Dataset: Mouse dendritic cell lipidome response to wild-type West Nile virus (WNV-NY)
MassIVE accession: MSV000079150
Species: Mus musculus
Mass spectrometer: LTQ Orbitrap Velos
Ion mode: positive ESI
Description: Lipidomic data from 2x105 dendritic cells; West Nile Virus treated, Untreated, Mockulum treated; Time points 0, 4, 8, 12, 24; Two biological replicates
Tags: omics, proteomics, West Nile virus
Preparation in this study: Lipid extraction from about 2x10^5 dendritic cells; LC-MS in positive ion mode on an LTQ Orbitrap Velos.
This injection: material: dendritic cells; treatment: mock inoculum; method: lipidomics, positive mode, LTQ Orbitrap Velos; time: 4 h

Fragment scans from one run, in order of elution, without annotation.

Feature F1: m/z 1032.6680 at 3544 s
'372.0847': 404,
'395.1458': 300,
'487.3420': 146,
'498.5690': 327,
'551.1196': 477,
'629.5862': 487,
'640.5586': 656,
'686.5743': 238,
'746.4749': 999,
'782.6749': 740,
'794.5400': 435,
'804.9209': 812,
'814.7786': 505,
'900.0020': 738,
'919.9299': 224,
'936.0607': 492,
'947.3052': 626,
'968.7725': 670,
'970.7157': 708,
'976.7080': 875,
'988.7089': 758,
'990.7422': 656,
'996.9669': 771,
'998.0215': 408,
'1014.1216': 410,
'1015.0317': 238

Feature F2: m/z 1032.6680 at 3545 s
'410.4675': 238,
'437.3484': 89,
'624.8754': 190,
'642.4800': 120,
'653.7942': 82,
'658.9714': 73,
'661.8221': 115,
'667.5181': 243,
'674.6364': 92,
'730.9119': 179,
'751.5325': 338,
'760.6176': 185,
'763.7052': 356,
'787.6862': 159,
'792.5383': 172,
'793.7238': 122,
'795.8783': 143,
'804.7350': 340,
'849.6583': 136,
'886.7269': 134,
'967.1741': 304,
'972.6392': 302,
'976.6936': 85,
'988.2844': 77,
'990.0732': 254,
'996.8051': 136,
'997.9468': 160,
'1014.8192': 999

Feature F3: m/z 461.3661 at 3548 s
'97.0957': 28,
'99.1082': 299,
'113.1431': 63,
'141.0767': 624,
'148.9881': 63,
'155.0789': 331,
'167.0529': 23,
'289.0752': 999,
'302.3727': 66,
'303.1252': 466,
'307.1769': 461,
'321.1652': 265

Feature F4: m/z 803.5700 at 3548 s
'162.8525': 33,
'184.0745': 148,
'204.1086': 34,
'219.1760': 999,
'220.1795': 806,
'221.1826': 156,
'278.9940': 34,
'291.3222': 33,
'375.8941': 36,
'394.3381': 35,
'398.4093': 31,
'398.4481': 31,
'415.9897': 38,
'466.9575': 34,
'582.8011': 37

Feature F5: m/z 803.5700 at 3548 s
'203.1133': 46,
'204.1811': 43,
'219.1314': 999,
'220.1332': 812,
'221.1339': 175,
'560.4919': 21,
'562.3499': 52,
'729.5352': 31,
'730.5782': 97,
'784.7615': 31,
'785.7556': 162,
'786.5585': 485

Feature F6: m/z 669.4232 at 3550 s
'270.2883': 21,
'284.2621': 21,
'295.3366': 648,
'312.3299': 27,
'339.3233': 51,
'340.0104': 216,
'375.4206': 21,
'463.2930': 24,
'494.5298': 29,
'570.3337': 33,
'578.6694': 21,
'609.7392': 21,
'611.3879': 170,
'613.3931': 159,
'623.6790': 38,
'624.3093': 161,
'625.4792': 24,
'633.8121': 35,
'634.7667': 29,
'640.4452': 22,
'641.5515': 28,
'642.6843': 31,
'650.0423': 65,
'650.9871': 81,
'651.7228': 292,
'652.3707': 999,
'653.1632': 57,
'660.0095': 23

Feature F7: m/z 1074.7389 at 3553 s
'289.0769': 117,
'310.0928': 143,
'494.1996': 99,
'498.2917': 109,
'523.5035': 90,
'555.4817': 93,
'595.4142': 81,
'625.7594': 179,
'657.8010': 211,
'663.4863': 167,
'665.5052': 168,
'688.4218': 207,
'721.1289': 125,
'736.6470': 95,
'755.4050': 83,
'776.7635': 120,
'819.5254': 139,
'871.4277': 94,
'907.4877': 89,
'911.8397': 123,
'931.5735': 103,
'970.2930': 114,
'985.4445': 150,
'1018.7489': 94,
'1029.2721': 379,
'1047.2014': 114,
'1056.8385': 999,
'1066.7847': 234

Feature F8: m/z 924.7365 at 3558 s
'311.3666': 164,
'465.3848': 306,
'469.4490': 161,
'483.5078': 80,
'506.3600': 134,
'532.3739': 213,
'636.3043': 230,
'637.4577': 449,
'638.3661': 163,
'654.6234': 94,
'662.5594': 258,
'706.6674': 999,
'707.4614': 548,
'750.6448': 199,
'854.7065': 314,
'862.8755': 98,
'867.0905': 80,
'869.7314': 281,
'906.7231': 698,
'913.4818': 530

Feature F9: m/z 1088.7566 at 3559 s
'283.2745': 202,
'308.2260': 200,
'311.3688': 637,
'345.3529': 301,
'403.3234': 273,
'425.2280': 297,
'434.1826': 350,
'445.0297': 269,
'480.0037': 122,
'612.7438': 163,
'626.7166': 122,
'695.6134': 121,
'705.4079': 133,
'731.8257': 132,
'772.6256': 315,
'789.0494': 419,
'809.5219': 231,
'810.4357': 360,
'832.6387': 148,
'840.6489': 206,
'871.7633': 166,
'985.3577': 152,
'1009.0798': 400,
'1032.5328': 290,
'1044.5258': 223,
'1053.0208': 999,
'1071.0011': 416,
'1072.2982': 197

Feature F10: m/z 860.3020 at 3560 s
'268.3313': 74,
'314.2967': 999,
'315.3480': 142,
'608.0639': 426,
'620.1456': 88,
'650.1792': 58,
'804.3098': 43,
'842.7351': 57

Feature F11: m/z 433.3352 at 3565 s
'127.0939': 561,
'141.1244': 732,
'149.0474': 321,
'177.2292': 38,
'205.1417': 56,
'207.2518': 20,
'273.8339': 44,
'275.1472': 999,
'279.1976': 23,
'289.1869': 869,
'293.1816': 310,
'307.1528': 237,
'309.3588': 21,
'318.8549': 26,
'321.0189': 248,
'322.8908': 135,
'345.0991': 22,
'348.3802': 37,
'349.3267': 68,
'377.1157': 164,
'383.3141': 35,
'397.3965': 53,
'405.4691': 32,
'415.4412': 406,
'416.5016': 41

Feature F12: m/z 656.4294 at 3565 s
'443.1801': 40,
'499.2438': 999,
'555.3065': 861,
'611.3696': 248

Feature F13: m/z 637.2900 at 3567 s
'311.0856': 27,
'313.0837': 31,
'369.1481': 99,
'371.0244': 82,
'393.0716': 53,
'449.1493': 583,
'525.1548': 98,
'581.2674': 999,
'619.5300': 22

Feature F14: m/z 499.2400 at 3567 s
'293.0750': 25,
'311.0860': 45,
'367.1492': 93,
'387.1179': 732,
'388.1215': 55,
'443.1808': 999,
'444.1844': 94,
'499.2442': 516

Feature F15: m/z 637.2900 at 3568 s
'257.0400': 7,
'311.0900': 9,
'313.1837': 9,
'336.9715': 6,
'369.2004': 29,
'371.0497': 24,
'393.0724': 19,
'449.1499': 186,
'450.0775': 7,
'525.1794': 26,
'581.2635': 269,
'582.3073': 6,
'619.5442': 7,
'637.2849': 999

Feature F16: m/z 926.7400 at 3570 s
'277.1016': 36,
'331.0123': 34,
'339.2575': 86,
'369.1561': 902,
'386.1818': 23,
'525.2914': 58,
'581.3176': 96,
'584.2397': 47,
'610.6978': 25,
'637.3828': 228,
'665.9150': 32,
'689.4507': 33,
'715.8060': 31,
'727.2922': 248,
'783.4398': 561,
'811.5875': 95,
'815.5065': 120,
'839.5590': 999,
'840.3879': 43,
'841.3726': 59,
'842.3689': 33,
'871.5143': 422,
'895.4935': 218,
'897.9790': 25,
'898.6278': 25,
'902.7924': 58,
'904.7230': 55,
'908.6415': 90

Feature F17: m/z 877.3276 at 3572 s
'309.3039': 202,
'323.3370': 105,
'382.2539': 90,
'409.1588': 103,
'469.4349': 142,
'470.3324': 115,
'491.5526': 95,
'507.2554': 121,
'521.6270': 96,
'603.6189': 140,
'604.8527': 89,
'611.6060': 202,
'637.3534': 131,
'671.5339': 150,
'703.5417': 90,
'765.5483': 140,
'772.5554': 97,
'788.9106': 93,
'805.9149': 119,
'818.7212': 112,
'820.5311': 203,
'821.5355': 999,
'823.8217': 137,
'835.0238': 143,
'857.5048': 127,
'858.6929': 349,
'859.5632': 719,
'860.4490': 541

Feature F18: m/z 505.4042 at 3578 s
'170.0864': 39,
'177.1185': 93,
'193.1214': 104,
'219.8625': 43,
'225.2273': 38,
'228.1794': 41,
'249.1979': 49,
'267.3182': 42,
'281.3473': 44,
'282.3327': 77,
'349.3967': 40,
'353.3577': 55,
'363.2298': 50,
'365.4492': 39,
'385.3579': 50,
'424.1379': 45,
'433.4260': 238,
'434.2307': 86,
'443.2202': 65,
'445.4058': 71,
'449.5174': 74,
'451.2550': 55,
'460.5289': 69,
'469.3108': 117,
'487.5346': 999,
'488.4128': 693,
'489.1563': 79,
'496.5170': 83

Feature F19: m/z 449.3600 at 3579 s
'85.0317': 244,
'86.0927': 79,
'100.1184': 83,
'141.0836': 529,
'142.1136': 333,
'143.0892': 50,
'149.0143': 42,
'149.9889': 66,
'151.0637': 23,
'239.0224': 20,
'261.0251': 23,
'289.1658': 283,
'290.1704': 569,
'291.1587': 636,
'307.1683': 27,
'308.2497': 185,
'309.1954': 201,
'337.0896': 50,
'351.2828': 21,
'377.4023': 61,
'393.0727': 999,
'394.0649': 45,
'403.4744': 24,
'413.4786': 45,
'431.4686': 313,
'433.1671': 68

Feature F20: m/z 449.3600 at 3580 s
'99.1273': 151,
'141.1125': 539,
'142.1046': 363,
'149.1048': 64,
'150.0246': 55,
'151.0997': 40,
'288.2323': 35,
'289.2391': 316,
'290.2089': 675,
'291.1614': 747,
'307.2377': 44,
'308.2079': 187,
'309.3036': 203,
'337.2040': 31,
'393.1154': 999,
'394.0838': 56,
'431.4780': 297,
'432.4898': 28,
'433.2463': 59,
'449.3607': 155

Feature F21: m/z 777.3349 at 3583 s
'184.1339': 129,
'353.3323': 60,
'364.2199': 54,
'386.1940': 45,
'387.2879': 58,
'388.3893': 92,
'390.3043': 183,
'391.3097': 356,
'392.3729': 183,
'393.4050': 113,
'493.5934': 70,
'497.2583': 61,
'519.7676': 48,
'547.1179': 49,
'571.3962': 66,
'579.8743': 43,
'609.5423': 66,
'636.5986': 209,
'664.6964': 72,
'704.5117': 57,
'717.6376': 280,
'718.5363': 154,
'719.4840': 61,
'721.6381': 101,
'741.7706': 47,
'742.7303': 62,
'759.4064': 988,
'760.3589': 999

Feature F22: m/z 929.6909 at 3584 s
'92.0623': 140,
'139.0240': 167,
'164.8382': 162,
'173.0963': 233,
'182.1634': 150,
'201.0923': 408,
'353.7712': 154,
'369.1858': 840,
'370.1871': 999,
'425.2339': 171,
'497.4192': 174,
'497.4617': 170,
'500.6936': 171,
'512.0892': 158,
'624.2022': 160,
'652.0788': 187

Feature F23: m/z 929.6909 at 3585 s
'369.2617': 325,
'370.2783': 85,
'371.1178': 264,
'379.2507': 56,
'469.3894': 265,
'483.4863': 292,
'543.3244': 62,
'637.7217': 86,
'638.5201': 72,
'639.3428': 119,
'657.5461': 52,
'690.2794': 54,
'702.3401': 98,
'713.9508': 105,
'723.4183': 125,
'729.3418': 125,
'784.3588': 128,
'785.4720': 244,
'813.1932': 135,
'839.3087': 71,
'840.5072': 150,
'841.5420': 999,
'859.6298': 51,
'870.0737': 59,
'873.4921': 664,
'874.6172': 52,
'897.5099': 276,
'911.9637': 62

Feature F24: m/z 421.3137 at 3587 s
'135.0502': 46,
'137.1667': 32,
'156.1369': 252,
'291.1556': 40,
'294.2608': 33,
'295.3007': 36,
'309.1805': 53,
'337.3391': 29,
'365.2744': 563,
'366.2754': 54,
'375.4451': 29,
'385.3746': 222,
'386.3614': 36,
'393.4194': 28,
'402.3436': 63,
'403.4337': 999,
'404.4217': 156

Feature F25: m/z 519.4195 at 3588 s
'207.2206': 29,
'254.2385': 43,
'281.2928': 147,
'323.3266': 24,
'328.2793': 71,
'329.2466': 157,
'330.2820': 95,
'345.3452': 32,
'356.3167': 82,
'357.3299': 267,
'358.2849': 396,
'379.3794': 36,
'391.7524': 27,
'407.2921': 27,
'445.4410': 25,
'447.5018': 189,
'458.4045': 37,
'463.2188': 45,
'465.4743': 26,
'476.0843': 123,
'477.4684': 57,
'487.4397': 53,
'491.5226': 53,
'500.5807': 107,
'501.4798': 999,
'502.5261': 188,
'503.2369': 36,
'505.3514': 26

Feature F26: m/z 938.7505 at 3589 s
'213.2021': 67,
'430.3041': 62,
'502.4462': 211,
'503.1890': 65,
'522.4929': 114,
'558.3877': 79,
'603.6411': 173,
'658.3028': 84,
'720.4849': 999,
'721.4355': 296,
'731.0098': 77,
'782.3521': 108,
'792.7556': 133,
'830.1794': 132,
'835.8109': 131,
'852.4026': 90,
'853.4109': 188,
'856.6383': 158,
'878.9531': 76,
'881.5985': 62,
'882.6238': 483,
'883.6532': 94,
'893.7814': 218,
'896.4272': 86,
'903.3833': 310,
'917.7262': 123,
'920.6471': 274,
'921.7987': 246

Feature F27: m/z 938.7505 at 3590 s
'284.2088': 74,
'315.1696': 68,
'486.3609': 78,
'502.2839': 58,
'562.4032': 119,
'563.4036': 72,
'574.4601': 71,
'593.5973': 99,
'596.0577': 70,
'600.3904': 74,
'603.5521': 103,
'639.0686': 54,
'650.6372': 66,
'655.7598': 59,
'720.4440': 999,
'721.6151': 98,
'726.3835': 58,
'727.4175': 68,
'736.7191': 112,
'756.8684': 171,
'765.6349': 69,
'780.6560': 106,
'856.8123': 90,
'882.5037': 288,
'893.6117': 260,
'894.6017': 93,
'920.6699': 461,
'921.5950': 119

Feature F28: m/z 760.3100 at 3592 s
'184.0748': 243,
'314.3077': 336,
'508.0237': 15,
'760.3079': 999

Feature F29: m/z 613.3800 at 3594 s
'444.1858': 26,
'445.1902': 36,
'499.2420': 56,
'500.2470': 464,
'501.2503': 999,
'556.3108': 140,
'557.3129': 704,
'613.3775': 149

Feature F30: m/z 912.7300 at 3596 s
'283.3161': 64,
'284.3483': 112,
'341.3433': 184,
'342.3496': 84,
'367.3364': 273,
'401.2139': 63,
'459.4402': 102,
'490.5028': 77,
'496.4856': 60,
'526.2843': 111,
'559.3494': 105,
'613.9082': 66,
'629.5718': 104,
'646.3922': 81,
'652.5188': 999,
'658.8640': 68,
'670.7091': 115,
'705.4277': 141,
'721.5353': 73,
'744.5588': 82,
'751.3142': 103,
'818.2804': 60,
'824.7731': 93,
'827.6691': 131,
'851.1461': 67,
'894.7936': 167,
'895.8302': 70,
'900.2253': 60

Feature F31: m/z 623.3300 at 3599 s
'361.0884': 144,
'387.1221': 24,
'417.1088': 999,
'566.2976': 21,
'567.2612': 59

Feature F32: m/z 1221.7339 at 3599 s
'443.1799': 76,
'499.2435': 999,
'555.3060': 664,
'611.3699': 159

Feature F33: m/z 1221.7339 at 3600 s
'443.1929': 29,
'499.2666': 286,
'555.3132': 309,
'611.3595': 999,
'612.1124': 34

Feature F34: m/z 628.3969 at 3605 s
'197.0383': 26,
'203.2466': 72,
'204.1248': 44,
'269.2152': 61,
'270.3149': 33,
'340.3385': 92,
'341.2934': 999,
'342.3394': 621,
'343.2154': 32,
'346.3893': 27,
'349.4230': 38,
'353.2603': 32,
'396.4103': 29,
'431.2603': 38,
'487.5450': 36,
'515.5217': 28,
'568.4840': 58,
'570.8160': 24,
'571.6578': 49,
'584.5959': 28,
'586.1859': 25,
'586.8911': 45,
'593.4838': 75,
'600.5288': 29,
'609.6288': 47,
'610.5809': 200,
'611.5043': 372,
'612.2385': 55

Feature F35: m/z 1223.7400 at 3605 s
'172.0759': 31,
'191.8886': 30,
'254.9368': 36,
'374.8124': 43,
'406.3902': 38,
'427.1361': 34,
'443.1765': 86,
'444.1862': 85,
'469.6589': 31,
'499.2433': 764,
'500.2464': 999,
'501.2491': 395,
'527.1519': 33,
'555.3058': 410,
'556.3106': 642,
'557.3140': 270,
'569.3441': 35,
'611.3645': 53,
'612.3685': 137,
'613.3739': 78,
'645.0172': 33,
'646.9946': 32,
'840.1788': 31,
'900.3283': 30,
'952.9843': 34,
'1029.0764': 39,
'1155.5048': 52,
'1190.0138': 31

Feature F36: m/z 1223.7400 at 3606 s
'443.2205': 29,
'444.2006': 30,
'499.2591': 226,
'500.2502': 282,
'501.2581': 110,
'555.3157': 192,
'556.3224': 272,
'557.3068': 123,
'611.3912': 576,
'612.3822': 999,
'613.3704': 489

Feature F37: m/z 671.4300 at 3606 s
'105.0539': 33,
'128.0877': 35,
'165.1291': 50,
'184.0739': 118,
'188.7846': 42,
'234.7868': 41,
'256.7874': 42,
'283.2624': 83,
'289.2193': 75,
'291.2329': 84,
'311.2945': 89,
'444.1870': 149,
'499.2428': 295,
'500.2468': 999,
'501.2517': 186,
'520.0816': 46,
'523.1562': 38,
'534.8972': 42,
'552.8887': 56,
'555.2952': 48,
'556.3125': 166,
'557.3102': 59

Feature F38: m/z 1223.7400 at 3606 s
'443.2638': 31,
'444.2028': 22,
'499.2798': 230,
'500.2690': 303,
'501.2645': 105,
'555.3238': 193,
'556.3104': 307,
'557.3184': 124,
'611.4268': 640,
'612.3981': 999,
'613.3718': 507

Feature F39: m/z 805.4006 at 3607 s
'116.9690': 377,
'184.0748': 227,
'185.0781': 21,
'195.0377': 999

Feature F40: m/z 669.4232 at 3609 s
'213.0919': 59,
'229.2589': 60,
'283.1530': 76,
'295.3336': 760,
'297.0450': 199,
'299.3367': 49,
'340.8498': 32,
'384.7650': 86,
'386.2173': 34,
'403.1409': 50,
'405.3435': 57,
'433.1971': 25,
'449.2495': 59,
'463.5159': 48,
'466.4251': 74,
'475.5761': 85,
'551.6664': 45,
'611.4534': 999,
'612.4720': 50,
'623.2863': 26,
'624.3380': 147,
'640.3698': 81,
'641.9144': 43,
'650.7252': 97,
'651.8062': 225,
'652.6124': 544

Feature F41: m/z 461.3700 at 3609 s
'99.0862': 475,
'141.9420': 27,
'149.0433': 120,
'155.1679': 527,
'289.2326': 819,
'301.7338': 27,
'303.1683': 999,
'307.1714': 97,
'321.2440': 404,
'391.4238': 31

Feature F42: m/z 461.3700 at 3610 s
'99.0879': 360,
'113.1538': 74,
'141.0955': 633,
'149.0026': 100,
'155.1496': 591,
'275.0882': 29,
'289.1567': 999,
'290.0451': 28,
'303.1626': 915,
'307.1902': 399,
'321.2074': 230,
'405.3423': 23,
'429.1101': 33,
'444.4673': 27

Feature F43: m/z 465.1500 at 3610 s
'111.0980': 24,
'347.3557': 141,
'357.3640': 204,
'375.3552': 999,
'393.3350': 785,
'411.4539': 52,
'447.9669': 891

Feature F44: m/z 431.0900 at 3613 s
'341.0732': 200,
'342.0410': 209,
'343.0374': 999,
'361.0151': 30

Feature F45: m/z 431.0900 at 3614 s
'341.0394': 175,
'342.0246': 192,
'343.0022': 999,
'343.8199': 20,
'360.9941': 33

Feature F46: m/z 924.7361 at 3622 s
'227.2026': 426,
'311.3262': 171,
'326.2645': 266,
'427.6625': 212,
'468.3815': 186,
'488.3232': 557,
'533.3510': 179,
'538.3417': 194,
'599.9198': 176,
'639.4330': 220,
'677.8215': 170,
'683.4669': 384,
'706.4929': 910,
'714.4294': 255,
'733.6440': 214,
'781.4756': 190,
'783.5956': 210,
'819.7955': 237,
'850.5969': 165,
'863.8351': 228,
'867.6981': 181,
'868.6439': 256,
'869.4941': 163,
'873.5714': 225,
'874.5643': 194,
'893.9795': 277,
'906.7412': 999,
'907.7277': 501

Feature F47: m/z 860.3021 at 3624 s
'268.2575': 82,
'314.3157': 999,
'315.2561': 142,
'608.0252': 366,
'619.9683': 81,
'650.1359': 56,
'664.1364': 48,
'842.7816': 75

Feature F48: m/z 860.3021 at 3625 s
'268.2262': 10,
'314.2520': 121,
'315.3523': 23,
'576.0619': 6,
'608.1032': 45,
'620.0415': 11,
'650.1446': 7,
'842.7037': 7,
'860.2993': 999

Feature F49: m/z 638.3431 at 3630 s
'99.0271': 31,
'147.1180': 31,
'337.0267': 50,
'338.0280': 26,
'393.0899': 90,
'394.0936': 85,
'449.1331': 80,
'450.1385': 108,
'525.1841': 88,
'526.1876': 295,
'581.2466': 143,
'582.2503': 999

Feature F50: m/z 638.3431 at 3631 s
'449.2280': 21,
'526.2854': 21,
'565.5681': 30,
'580.6735': 25,
'581.3334': 143,
'582.2950': 999,
'583.4392': 35,
'619.6365': 28,
'620.8247': 102,
'621.4498': 225

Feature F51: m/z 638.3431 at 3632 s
'449.2649': 29,
'450.2296': 21,
'526.2309': 40,
'579.7036': 20,
'581.3026': 181,
'582.3067': 999,
'583.3264': 45,
'619.6463': 28,
'620.6610': 75,
'621.4335': 289,
'629.3737': 20
